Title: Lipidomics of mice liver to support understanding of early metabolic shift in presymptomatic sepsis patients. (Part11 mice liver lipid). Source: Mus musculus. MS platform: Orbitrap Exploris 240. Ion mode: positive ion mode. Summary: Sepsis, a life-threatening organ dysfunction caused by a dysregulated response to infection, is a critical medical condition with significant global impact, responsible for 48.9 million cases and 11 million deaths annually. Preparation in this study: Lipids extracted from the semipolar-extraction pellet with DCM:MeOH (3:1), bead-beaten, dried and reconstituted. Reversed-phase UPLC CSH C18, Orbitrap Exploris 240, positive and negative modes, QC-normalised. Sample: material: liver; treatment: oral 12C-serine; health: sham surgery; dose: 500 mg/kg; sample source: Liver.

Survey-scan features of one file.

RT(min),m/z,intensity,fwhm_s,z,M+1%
7.32,796.584,1.6e6,10,-,-
7.33,793.023,2.0e6,9,-,-
7.33,837.609,1.9e6,9,1,72
7.34,1184.328,1.6e6,3,-,-
7.36,787.508,2.7e6,13,-,-
7.36,866.525,1.8e6,5,1,52
7.36,705.523,1.0e6,3,-,-
7.37,818.570,1.6e6,7,-,-
7.40,872.539,9.2e5,6,1,48
7.40,1231.840,6.9e5,5,2,131
7.40,889.529,6.0e5,5,-,-
7.41,817.559,9.3e5,5,2,96
7.41,938.532,5.5e5,5,-,-
7.42,224.128,7.5e5,9,-,-
7.42,862.509,4.7e5,4,-,-
7.42,915.541,4.5e5,5,-,-
7.44,831.067,7.3e5,4,-,-
7.44,964.547,6.4e5,5,-,-
7.45,389.398,3.7e5,5,-,-
7.45,371.241,3.4e5,3,-,-
7.46,892.538,1.2e6,7,1,49
7.46,857.184,8.0e5,4,-,-
7.46,304.300,2.7e5,4,-,-
7.47,908.293,2.3e6,5,1,77
7.47,894.277,1.4e6,5,1,88
7.47,816.262,1.4e6,6,-,-
7.47,817.265,1.2e6,5,-,-
7.47,898.553,8.2e5,6,-,-
7.47,300.145,5.7e5,5,-,-
7.48,817.193,2.2e6,5,1,80
7.48,873.160,8.5e5,4,-,-
7.48,820.078,7.4e5,5,-,-
7.48,859.184,5.4e5,3,-,-
7.48,1210.854,5.0e5,5,-,-
7.49,705.591,2.0e6,7,1,63
7.49,850.251,1.1e6,10,-,-
7.49,536.504,6.8e5,5,-,-
7.50,836.197,2.2e6,4,1,68
7.50,766.562,1.9e6,8,-,-
7.50,686.219,1.6e6,7,1,56
